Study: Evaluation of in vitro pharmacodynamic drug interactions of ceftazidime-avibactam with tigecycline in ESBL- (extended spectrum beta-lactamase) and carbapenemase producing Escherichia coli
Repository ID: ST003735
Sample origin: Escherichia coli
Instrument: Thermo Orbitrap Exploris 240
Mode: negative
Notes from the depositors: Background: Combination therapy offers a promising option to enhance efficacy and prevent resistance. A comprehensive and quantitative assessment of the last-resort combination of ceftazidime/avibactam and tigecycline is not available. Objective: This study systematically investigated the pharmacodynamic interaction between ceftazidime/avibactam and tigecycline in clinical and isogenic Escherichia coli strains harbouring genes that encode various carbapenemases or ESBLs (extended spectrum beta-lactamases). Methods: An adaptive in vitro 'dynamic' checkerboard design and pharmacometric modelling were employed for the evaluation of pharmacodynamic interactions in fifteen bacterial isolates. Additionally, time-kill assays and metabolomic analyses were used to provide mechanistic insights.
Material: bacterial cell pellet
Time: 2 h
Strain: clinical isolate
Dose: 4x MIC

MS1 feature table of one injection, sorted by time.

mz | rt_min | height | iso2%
162.8393 | 6.71 | 1.6e5 | -
170.8024 | 6.71 | 5.8e4 | -
61.0182 | 6.73 | 2.1e6 | -
176.8263 | 6.73 | 8.1e5 | -
236.9714 | 6.73 | 8.9e4 | -
231.9786 | 6.73 | 5.5e4 | -
174.8293 | 6.74 | 2.1e6 | -
160.0618 | 6.74 | 1.0e5 | -
61.0181 | 6.75 | 2.2e6 | -
132.8680 | 6.75 | 5.8e5 | -
136.8634 | 6.75 | 1.7e5 | -
244.9654 | 6.75 | 1.0e5 | -
283.0287 | 6.75 | 9.1e4 | -
189.8582 | 6.75 | 6.5e4 | -
156.9910 | 6.76 | 6.5e5 | -
240.9698 | 6.76 | 2.5e5 | -
160.8423 | 6.76 | 1.4e5 | -
198.8534 | 6.76 | 1.3e5 | -
187.8611 | 6.77 | 9.5e4 | -
299.0068 | 6.77 | 4.9e4 | -
203.0298 | 6.77 | 4.6e4 | -
169.8338 | 6.79 | 2.0e5 | -
178.8232 | 6.79 | 8.9e4 | -
192.8565 | 6.80 | 1.7e5 | -
136.8634 | 6.80 | 1.6e5 | -
168.8323 | 6.80 | 4.9e4 | -
146.9661 | 6.83 | 1.5e6 | -
89.0245 | 6.84 | 4.5e5 | -
167.8369 | 6.84 | 2.0e5 | -
170.8295 | 6.84 | 7.5e4 | -
165.8376 | 6.85 | 2.1e5 | -
163.8406 | 6.85 | 2.0e5 | -
167.8346 | 6.88 | 7.0e4 | -
121.0886 | 6.89 | 1.9e6 | -
169.8338 | 6.89 | 1.5e5 | -
61.0182 | 6.91 | 2.1e6 | -
179.0383 | 6.91 | 1.0e5 | -
153.8688 | 6.91 | 5.5e4 | -
73.0296 | 6.92 | 5.5e5 | -
61.0181 | 6.93 | 2.1e6 | -
146.9661 | 6.93 | 1.4e6 | -
626.5476 | 6.93 | 9.2e4 | -
134.8948 | 6.94 | 3.4e5 | -
203.0918 | 6.94 | 1.8e5 | -
165.0195 | 6.94 | 1.8e5 | -
219.0657 | 6.94 | 8.4e4 | -
357.1754 | 6.94 | 4.5e4 | -
155.8658 | 6.94 | 4.5e4 | -
116.0719 | 6.95 | 8.7e5 | -
136.8918 | 6.95 | 9.9e4 | -
194.9060 | 6.95 | 9.1e4 | -
263.1003 | 6.95 | 5.5e4 | -
141.0171 | 6.96 | 2.3e6 | -
120.0853 | 6.96 | 1.6e5 | 16
329.1529 | 6.97 | 6.1e4 | -
61.0182 | 6.98 | 2.1e6 | -
73.0296 | 6.98 | 5.6e5 | -
256.9525 | 6.98 | 4.5e4 | -
61.0182 | 7.03 | 2.0e6 | -
168.8317 | 7.03 | 4.8e4 | -
132.8680 | 7.05 | 5.9e5 | -
170.8286 | 7.05 | 7.9e4 | -
136.8634 | 7.08 | 1.6e5 | -
171.8321 | 7.08 | 5.2e4 | -
106.0412 | 7.11 | 1.1e5 | -
169.8339 | 7.12 | 8.4e4 | -
132.8680 | 7.13 | 5.3e5 | -
164.8363 | 7.13 | 5.2e4 | -
170.8641 | 7.15 | 4.5e4 | -
171.8344 | 7.16 | 5.2e5 | -
173.8314 | 7.16 | 4.9e5 | -
179.0383 | 7.16 | 1.1e5 | -
176.8295 | 7.16 | 7.0e4 | -
187.0100 | 7.17 | 1.2e5 | -
61.0206 | 7.17 | 6.7e4 | -
175.8285 | 7.18 | 1.4e5 | -
155.8744 | 7.19 | 5.4e4 | -
142.9754 | 7.23 | 6.8e4 | -
249.9200 | 7.24 | 1.1e5 | -
247.9231 | 7.24 | 9.7e4 | -
247.9438 | 7.24 | 9.0e4 | -
261.0846 | 7.24 | 6.2e4 | -
258.9325 | 7.24 | 4.9e4 | -
201.0761 | 7.25 | 7.7e4 | -
61.0206 | 7.25 | 6.5e4 | -
598.5166 | 7.25 | 6.4e4 | -
249.9409 | 7.25 | 6.4e4 | -
194.8778 | 7.25 | 5.2e4 | -
119.0730 | 7.26 | 1.4e6 | -
114.0562 | 7.26 | 5.8e5 | -
254.9369 | 7.26 | 2.4e5 | 46
252.9398 | 7.26 | 2.1e5 | -
251.9176 | 7.26 | 5.2e4 | -
346.0272 | 7.26 | 5.1e4 | -
355.1880 | 7.26 | 4.6e4 | -
165.0195 | 7.27 | 2.1e5 | -
118.0696 | 7.27 | 5.2e4 | -
61.0182 | 7.28 | 2.1e6 | -
146.9661 | 7.28 | 1.3e6 | -
132.8680 | 7.28 | 5.5e5 | -
136.8634 | 7.28 | 1.5e5 | -
215.1291 | 7.29 | 8.7e4 | -
156.9911 | 7.31 | 1.0e6 | -
125.9005 | 7.31 | 8.2e4 | -
173.8314 | 7.33 | 4.3e5 | -
235.9738 | 7.34 | 4.9e5 | -
240.9698 | 7.35 | 2.8e5 | -
236.9714 | 7.35 | 1.1e5 | -
244.9654 | 7.35 | 1.0e5 | -
283.0287 | 7.36 | 1.3e5 | -
158.9892 | 7.36 | 1.1e5 | -
198.8534 | 7.36 | 8.0e4 | -
169.8338 | 7.37 | 6.8e4 | -
234.9760 | 7.38 | 2.5e5 | -
242.9666 | 7.38 | 1.8e5 | -
223.0201 | 7.39 | 4.8e4 | -
168.8322 | 7.39 | 4.5e4 | -
132.8680 | 7.40 | 5.8e5 | -
299.0069 | 7.40 | 8.7e4 | -
167.8370 | 7.41 | 6.8e4 | -
156.9911 | 7.42 | 1.2e6 | -
171.8344 | 7.42 | 4.8e5 | -
198.8534 | 7.42 | 8.4e4 | -
168.8322 | 7.42 | 4.5e4 | -
180.9237 | 7.43 | 9.6e4 | -
91.0302 | 7.43 | 6.4e4 | -
359.0153 | 7.43 | 5.0e4 | -
61.0182 | 7.44 | 2.0e6 | -
173.8314 | 7.44 | 4.4e5 | -
202.0291 | 7.44 | 1.6e5 | -
143.9916 | 7.47 | 5.5e4 | -
103.0402 | 7.52 | 4.7e4 | -
232.9248 | 7.53 | 5.2e4 | -
266.0785 | 7.54 | 6.1e4 | -
268.0900 | 7.55 | 2.4e5 | -
172.8323 | 7.55 | 2.1e5 | -
284.0639 | 7.55 | 1.6e5 | -
278.0007 | 7.55 | 9.1e4 | -
271.0645 | 7.55 | 9.1e4 | -
328.0987 | 7.55 | 6.5e4 | -
169.0604 | 7.55 | 6.0e4 | -
244.0456 | 7.55 | 5.4e4 | -
224.0428 | 7.55 | 5.1e4 | -
260.0194 | 7.55 | 4.6e4 | -
180.0668 | 7.57 | 4.4e5 | -
185.0837 | 7.57 | 2.3e5 | -
323.9485 | 7.57 | 1.2e5 | -
162.9401 | 7.57 | 9.6e4 | -
235.9538 | 7.57 | 6.2e4 | -
411.1372 | 7.57 | 5.4e4 | -
321.9508 | 7.58 | 2.1e5 | -
204.0879 | 7.58 | 1.9e5 | -
319.9538 | 7.58 | 1.8e5 | -
250.9817 | 7.58 | 9.9e4 | -
346.0273 | 7.58 | 7.7e4 | -
344.0765 | 7.58 | 4.9e4 | -
231.0356 | 7.60 | 2.1e5 | -
217.0199 | 7.60 | 6.9e4 | -
231.9787 | 7.60 | 5.8e4 | -
61.0182 | 7.61 | 2.0e6 | -
202.9876 | 7.63 | 7.2e4 | -
173.8314 | 7.64 | 4.2e5 | -
289.0412 | 7.64 | 6.3e4 | -
170.8279 | 7.64 | 5.9e4 | -
199.8493 | 7.65 | 2.6e5 | -
232.9755 | 7.65 | 7.4e4 | -
217.0032 | 7.66 | 2.1e6 | -
201.8484 | 7.66 | 1.6e5 | -
195.8554 | 7.67 | 9.0e5 | -
105.9896 | 7.67 | 6.9e4 | -
197.8524 | 7.68 | 1.1e6 | 15
171.8344 | 7.68 | 7.2e5 | -
500.6579 | 7.68 | 5.8e4 | -
203.0298 | 7.68 | 5.7e4 | -
180.0879 | 7.68 | 5.1e4 | -
160.8427 | 7.69 | 5.5e5 | -
178.8233 | 7.69 | 9.7e4 | -
156.9911 | 7.70 | 9.8e5 | -
176.8263 | 7.70 | 9.7e5 | -
175.8284 | 7.70 | 2.1e5 | -
119.9471 | 7.70 | 1.3e5 | -
190.8595 | 7.71 | 3.3e5 | -
297.8692 | 7.71 | 3.1e5 | -
187.8612 | 7.71 | 2.8e5 | -
192.8565 | 7.71 | 2.1e5 | -
189.8582 | 7.71 | 1.6e5 | -
142.0204 | 7.71 | 1.6e5 | -
186.8642 | 7.71 | 5.4e4 | -
259.8163 | 7.72 | 7.7e5 | -
164.8363 | 7.72 | 7.1e5 | -
261.8925 | 7.72 | 5.7e5 | -
263.8895 | 7.72 | 3.6e5 | -
299.8662 | 7.72 | 3.1e5 | -
367.8929 | 7.72 | 3.0e5 | -
167.8369 | 7.72 | 2.9e5 | 84
365.8959 | 7.72 | 2.8e5 | -
256.8221 | 7.72 | 1.5e5 | -
258.8191 | 7.72 | 1.5e5 | -
253.8269 | 7.72 | 1.4e5 | -
171.8317 | 7.72 | 1.3e5 | -
301.8633 | 7.72 | 1.0e5 | -
369.8899 | 7.72 | 9.7e4 | -
261.8133 | 7.72 | 9.7e4 | -
216.8804 | 7.72 | 9.6e4 | -
243.8995 | 7.72 | 7.4e4 | -
265.8866 | 7.72 | 6.2e4 | -
201.8022 | 7.73 | 4.0e5 | -
189.8616 | 7.73 | 3.1e5 | -
85.9997 | 7.73 | 9.6e4 | -
232.8538 | 7.73 | 5.6e4 | -
153.8688 | 7.74 | 5.0e5 | -
164.8393 | 7.74 | 4.0e5 | -
155.8658 | 7.74 | 3.0e5 | -
172.8426 | 7.74 | 2.6e5 | -
136.8634 | 7.74 | 2.5e5 | -
193.8157 | 7.74 | 2.5e5 | -
61.9873 | 7.74 | 2.1e5 | -
329.1529 | 7.74 | 1.8e5 | 29
213.9509 | 7.74 | 1.2e5 | -
170.8384 | 7.74 | 9.4e4 | -
183.9274 | 7.74 | 9.1e4 | -
166.8331 | 7.74 | 7.3e4 | -
176.8368 | 7.74 | 6.0e4 | -
138.8603 | 7.74 | 5.7e4 | -
220.9961 | 7.74 | 5.6e4 | -
328.1690 | 7.74 | 4.9e4 | -
134.8948 | 7.75 | 1.7e6 | -
132.8680 | 7.75 | 1.1e6 | -
174.8273 | 7.75 | 9.7e5 | -
186.9248 | 7.75 | 9.3e5 | -
159.9057 | 7.75 | 6.3e5 | -
134.8650 | 7.75 | 5.0e5 | -
92.9281 | 7.75 | 4.1e5 | -
206.9746 | 7.75 | 3.0e5 | -
158.8469 | 7.75 | 3.0e5 | -
134.8663 | 7.75 | 2.6e5 | -
135.8950 | 7.75 | 2.0e5 | -
154.8689 | 7.75 | 9.1e4 | -
271.2280 | 7.75 | 8.6e4 | -
170.8028 | 7.75 | 6.4e4 | -
136.8620 | 7.75 | 6.2e4 | -
170.8648 | 7.75 | 5.4e4 | -
211.9293 | 7.75 | 5.1e4 | -
185.9245 | 7.75 | 5.1e4 | -
61.0181 | 7.76 | 2.2e6 | -
130.8894 | 7.76 | 5.6e5 | -
191.8588 | 7.76 | 1.3e5 | -
193.8542 | 7.76 | 6.4e4 | -
128.8923 | 7.78 | 9.4e5 | -
166.8367 | 7.78 | 3.7e5 | -
192.9587 | 7.78 | 2.2e5 | -
170.8296 | 7.78 | 1.4e5 | -
196.8772 | 7.78 | 5.4e4 | -
284.7751 | 7.78 | 5.3e4 | -
92.9281 | 7.79 | 7.0e5 | -
168.8325 | 7.79 | 3.0e5 | -
110.8991 | 7.79 | 2.0e5 | -
221.8425 | 7.79 | 1.9e5 | -
213.8799 | 7.79 | 8.7e4 | -
270.2157 | 7.79 | 4.9e4 | -
219.8454 | 7.80 | 2.7e5 | -
130.8894 | 7.81 | 1.3e6 | -
185.9281 | 7.81 | 4.9e5 | -
191.8588 | 7.81 | 9.4e4 | -
182.9358 | 7.81 | 8.5e4 | -
133.0522 | 7.81 | 5.7e4 | -
184.9343 | 7.82 | 1.6e5 | -
162.8426 | 7.83 | 1.9e6 | -
159.9056 | 7.83 | 1.1e6 | 8
167.8346 | 7.83 | 8.4e5 | -
166.8352 | 7.83 | 6.3e5 | -
161.8425 | 7.83 | 2.8e5 | -
128.0355 | 7.83 | 2.7e5 | -
169.8317 | 7.83 | 9.1e4 | -
180.8598 | 7.83 | 8.1e4 | -
297.8229 | 7.83 | 5.3e4 | -
199.1341 | 7.83 | 4.5e4 | -
164.8398 | 7.84 | 1.8e6 | -
179.9558 | 7.84 | 2.3e5 | 45
159.8454 | 7.84 | 1.9e5 | -
170.8296 | 7.84 | 9.7e4 | -
178.8591 | 7.84 | 5.0e4 | -
339.9275 | 7.84 | 4.6e4 | -
132.8865 | 7.85 | 6.8e5 | -
152.9368 | 7.85 | 2.2e5 | 76
170.9114 | 7.85 | 1.1e5 | -
275.9817 | 7.85 | 6.5e4 | -
280.9380 | 7.85 | 4.4e4 | -
286.9120 | 7.86 | 2.1e5 | -
168.9143 | 7.86 | 1.5e5 | -
144.8699 | 7.86 | 1.2e5 | -
288.9090 | 7.86 | 1.1e5 | -
209.9344 | 7.86 | 9.9e4 | -
174.9644 | 7.86 | 6.4e4 | -
128.8923 | 7.87 | 1.9e6 | 109
312.9085 | 7.87 | 4.6e5 | -
252.9417 | 7.87 | 2.6e5 | -
220.9711 | 7.87 | 1.3e5 | -
252.9787 | 7.87 | 8.0e4 | -
156.9311 | 7.87 | 5.1e4 | -
250.9453 | 7.87 | 5.0e4 | -
330.9191 | 7.88 | 6.3e5 | 41
258.9211 | 7.88 | 3.9e5 | -
232.9248 | 7.88 | 2.3e5 | -
197.9581 | 7.88 | 1.6e5 | -
311.9122 | 7.88 | 1.1e5 | -
254.9387 | 7.88 | 9.6e4 | -
133.8872 | 7.88 | 7.3e4 | -
380.9058 | 7.88 | 6.4e4 | -
253.9418 | 7.88 | 4.7e4 | -
198.9545 | 7.89 | 6.5e5 | -
276.9317 | 7.89 | 3.4e5 | -
172.9580 | 7.89 | 2.4e5 | -
329.9228 | 7.89 | 1.7e5 | -
146.8669 | 7.89 | 1.2e5 | -
257.9249 | 7.89 | 9.7e4 | -
199.9541 | 7.89 | 7.5e4 | -
259.9208 | 7.89 | 7.1e4 | -
154.9476 | 7.89 | 7.1e4 | -
277.9314 | 7.89 | 6.1e4 | -
216.9650 | 7.89 | 5.2e4 | -
60.0174 | 7.90 | 2.0e6 | -
275.9354 | 7.90 | 8.3e4 | -
234.9311 | 7.90 | 7.5e4 | -
70.9461 | 7.90 | 6.8e4 | -
72.9432 | 7.90 | 6.2e4 | -
251.9454 | 7.90 | 6.2e4 | -
141.0171 | 7.91 | 6.9e5 | -
117.0195 | 7.92 | 2.6e5 | -
96.9698 | 7.92 | 6.6e4 | -
130.9574 | 7.92 | 5.3e4 | -
92.9281 | 7.93 | 7.8e5 | -
276.9780 | 7.93 | 2.4e5 | -
314.9055 | 7.93 | 2.0e5 | -
250.9817 | 7.93 | 1.9e5 | -
313.9085 | 7.93 | 1.1e5 | -
336.8987 | 7.93 | 1.0e5 | -
278.9750 | 7.93 | 9.2e4 | -
215.0330 | 7.93 | 8.4e4 | -
116.0355 | 7.93 | 5.1e4 | -
196.9944 | 7.93 | 4.6e4 | -
208.9347 | 7.94 | 1.0e6 | -
94.9251 | 7.94 | 6.0e5 | -
210.9317 | 7.94 | 5.0e5 | -
176.9812 | 7.94 | 2.1e5 | -
300.9681 | 7.94 | 1.3e5 | -
173.0043 | 7.94 | 1.1e5 | -
222.9681 | 7.94 | 6.1e4 | -
148.8640 | 7.94 | 4.9e4 | -
268.9016 | 7.94 | 4.8e4 | -
164.8397 | 7.95 | 1.6e6 | -
141.0171 | 7.95 | 1.5e6 | -
159.9056 | 7.95 | 1.1e6 | -
164.8363 | 7.95 | 8.4e5 | -
108.9021 | 7.95 | 3.0e5 | -
194.9060 | 7.95 | 2.5e5 | -
75.0088 | 7.95 | 1.7e5 | -
134.8838 | 7.95 | 1.3e5 | -
178.9784 | 7.95 | 9.6e4 | -
96.9222 | 7.95 | 8.0e4 | -
194.9558 | 7.95 | 7.5e4 | -
242.1764 | 7.95 | 4.9e4 | -
277.9779 | 7.95 | 4.7e4 | -
188.0930 | 7.95 | 4.6e4 | -
221.8425 | 7.96 | 1.7e5 | -
161.9030 | 7.96 | 1.0e5 | -
306.0768 | 7.96 | 8.7e4 | -
213.8800 | 7.96 | 8.6e4 | -
690.4989 | 7.96 | 5.2e4 | -
177.9033 | 7.96 | 4.7e4 | -
166.8358 | 7.97 | 5.3e5 | -
219.8455 | 7.97 | 2.5e5 | -
297.2436 | 7.97 | 1.6e5 | -
258.8190 | 7.97 | 1.2e5 | -
256.8221 | 7.97 | 1.2e5 | -
170.8292 | 7.97 | 1.0e5 | -
119.0351 | 7.97 | 8.1e4 | -
196.8772 | 7.97 | 6.4e4 | -
174.8611 | 7.97 | 5.1e4 | -
295.2280 | 7.97 | 5.1e4 | -
156.9910 | 7.98 | 7.6e5 | -
173.8314 | 7.98 | 3.3e5 | -
241.0306 | 7.98 | 8.2e4 | -
284.7751 | 7.98 | 6.2e4 | -
300.7491 | 7.98 | 4.8e4 | -
234.8509 | 7.98 | 4.7e4 | -
61.0181 | 7.99 | 2.3e6 | -
134.8948 | 7.99 | 1.6e6 | -
164.8363 | 7.99 | 1.2e6 | -
132.8680 | 7.99 | 8.9e5 | -
186.9248 | 7.99 | 8.8e5 | -
89.0245 | 7.99 | 6.0e5 | -
136.8918 | 7.99 | 4.8e5 | -
155.8658 | 7.99 | 4.3e5 | -
206.9747 | 7.99 | 3.2e5 | -
134.8663 | 7.99 | 3.1e5 | -
61.9873 | 7.99 | 2.7e5 | -
119.9471 | 7.99 | 2.1e5 | -
329.1529 | 7.99 | 2.0e5 | -
187.8611 | 7.99 | 1.8e5 | -
